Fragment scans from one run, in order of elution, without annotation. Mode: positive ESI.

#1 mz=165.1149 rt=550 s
msms <- data.frame(mzs = c(165.111, 124.088, 120.080, 125.089, 122.067, 107.059, 82.053),
  intensities = c(100.0, 26.6, 7.9, 6.8, 6.0, 4.4, 4.0))

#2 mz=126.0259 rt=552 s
msms <- data.frame(mzs = c(124.091),
  intensities = c(100.0))

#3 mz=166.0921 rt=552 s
msms <- data.frame(mzs = c(124.088, 148.080, 80.949),
  intensities = c(100.0, 14.0, 6.3))

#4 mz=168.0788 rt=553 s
msms <- data.frame(mzs = c(152.010, 168.079, 150.072, 124.058, 151.012, 108.079),
  intensities = c(100.0, 98.7, 95.0, 76.0, 74.7, 63.3))

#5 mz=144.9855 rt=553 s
msms <- data.frame(mzs = c(121.965, 144.983, 104.044, 85.041, 103.958, 126.056, 131.960),
  intensities = c(100.0, 79.7, 26.9, 9.9, 6.4, 6.1, 4.9))

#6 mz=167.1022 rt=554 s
msms <- data.frame(mzs = c(124.087, 125.073, 167.102, 107.064, 151.009, 125.094, 152.002),
  intensities = c(100.0, 61.9, 55.3, 30.4, 28.9, 20.8, 17.3))

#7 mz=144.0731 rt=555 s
msms <- data.frame(mzs = c(121.965, 131.960, 85.039, 144.073, 101.073, 103.956, 103.071, 129.028),
  intensities = c(100.0, 20.4, 16.2, 15.3, 13.3, 10.8, 8.2, 6.1))

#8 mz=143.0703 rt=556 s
msms <- data.frame(mzs = c(101.070, 117.978, 102.653, 122.625, 122.229),
  intensities = c(100.0, 25.8, 8.9, 8.5, 5.2))

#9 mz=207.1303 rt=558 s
msms <- data.frame(mzs = c(165.113, 166.112, 124.085, 165.072, 166.091, 148.087),
  intensities = c(100.0, 16.6, 13.3, 13.3, 9.7, 9.2))

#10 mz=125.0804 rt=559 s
msms <- data.frame(mzs = c(83.062),
  intensities = c(100.0))

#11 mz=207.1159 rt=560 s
msms <- data.frame(mzs = c(165.114, 166.093, 147.048, 125.062, 165.078, 163.126),
  intensities = c(100.0, 85.4, 27.8, 27.4, 23.7, 18.3))

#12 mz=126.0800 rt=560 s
msms <- data.frame(mzs = c(109.077, 108.901),
  intensities = c(100.0, 32.4))

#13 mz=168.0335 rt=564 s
msms <- data.frame(mzs = c(151.014, 152.007, 124.081, 82.027, 150.839),
  intensities = c(100.0, 53.5, 30.0, 20.3, 8.0))

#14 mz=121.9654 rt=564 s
msms <- data.frame(mzs = c(80.947, 103.954),
  intensities = c(100.0, 75.8))

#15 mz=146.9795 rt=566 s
msms <- data.frame(mzs = c(123.966, 146.978, 104.042, 105.045, 129.069, 88.114, 105.951, 133.959),
  intensities = c(100.0, 81.2, 31.3, 16.4, 16.4, 14.0, 12.1, 10.0))

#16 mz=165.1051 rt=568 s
msms <- data.frame(mzs = c(124.086, 125.074, 148.090),
  intensities = c(100.0, 19.9, 19.6))

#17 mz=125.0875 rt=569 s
msms <- data.frame(mzs = c(124.087, 125.088, 124.038, 123.967),
  intensities = c(100.0, 20.6, 2.5, 1.6))

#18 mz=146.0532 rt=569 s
msms <- data.frame(mzs = c(121.966, 146.057, 103.951, 104.043, 123.965, 129.041, 103.050),
  intensities = c(100.0, 37.0, 33.2, 23.3, 22.9, 12.7, 11.6))

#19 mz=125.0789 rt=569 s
msms <- data.frame(mzs = c(124.087, 125.082, 124.033, 123.862, 123.963),
  intensities = c(100.0, 12.9, 0.8, 0.7, 0.5))

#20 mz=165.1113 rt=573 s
msms <- data.frame(mzs = c(165.114, 124.085, 80.947, 125.074, 148.094),
  intensities = c(100.0, 30.5, 17.3, 3.5, 1.8))

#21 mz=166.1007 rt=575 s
msms <- data.frame(mzs = c(124.086, 125.084, 121.098, 83.058, 139.085, 84.043),
  intensities = c(100.0, 19.3, 18.0, 16.5, 15.2, 14.3))

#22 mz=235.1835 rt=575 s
msms <- data.frame(mzs = c(235.180, 86.098, 169.031, 168.076, 190.019, 151.015),
  intensities = c(100.0, 25.6, 11.9, 10.2, 9.0, 6.0))

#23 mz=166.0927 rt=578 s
msms <- data.frame(mzs = c(124.088, 125.070, 126.072, 120.083, 125.084, 148.086),
  intensities = c(100.0, 39.0, 37.2, 30.2, 23.2, 19.8))

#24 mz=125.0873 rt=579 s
msms <- data.frame(mzs = c(125.089, 83.051),
  intensities = c(100.0, 5.6))

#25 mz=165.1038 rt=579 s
msms <- data.frame(mzs = c(124.087, 125.067, 139.988),
  intensities = c(100.0, 11.1, 11.1))

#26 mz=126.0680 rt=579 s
msms <- data.frame(mzs = c(126.065, 124.084),
  intensities = c(100.0, 11.3))

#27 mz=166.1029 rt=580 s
msms <- data.frame(mzs = c(124.087, 125.071, 125.084, 151.022),
  intensities = c(100.0, 42.9, 30.8, 20.5))

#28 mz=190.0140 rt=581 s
msms <- data.frame(mzs = c(87.982, 147.051, 105.002, 173.030, 104.010, 146.062),
  intensities = c(100.0, 62.0, 50.6, 39.2, 34.2, 19.0))

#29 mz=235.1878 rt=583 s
msms <- data.frame(mzs = c(235.187, 86.100, 104.007, 190.022, 87.977, 168.042, 193.149, 175.105, 147.011, 219.103, 192.892),
  intensities = c(100.0, 37.6, 21.2, 20.1, 18.0, 15.9, 15.6, 13.8, 10.6, 7.9, 7.7))

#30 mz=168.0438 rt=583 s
msms <- data.frame(mzs = c(151.008, 152.001),
  intensities = c(100.0, 85.2))

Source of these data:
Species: Homo sapiens
Instrument: maXis
Preparation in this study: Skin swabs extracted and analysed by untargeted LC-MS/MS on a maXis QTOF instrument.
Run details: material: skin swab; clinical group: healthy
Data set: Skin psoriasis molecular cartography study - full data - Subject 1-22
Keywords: Skin, Psoriasis
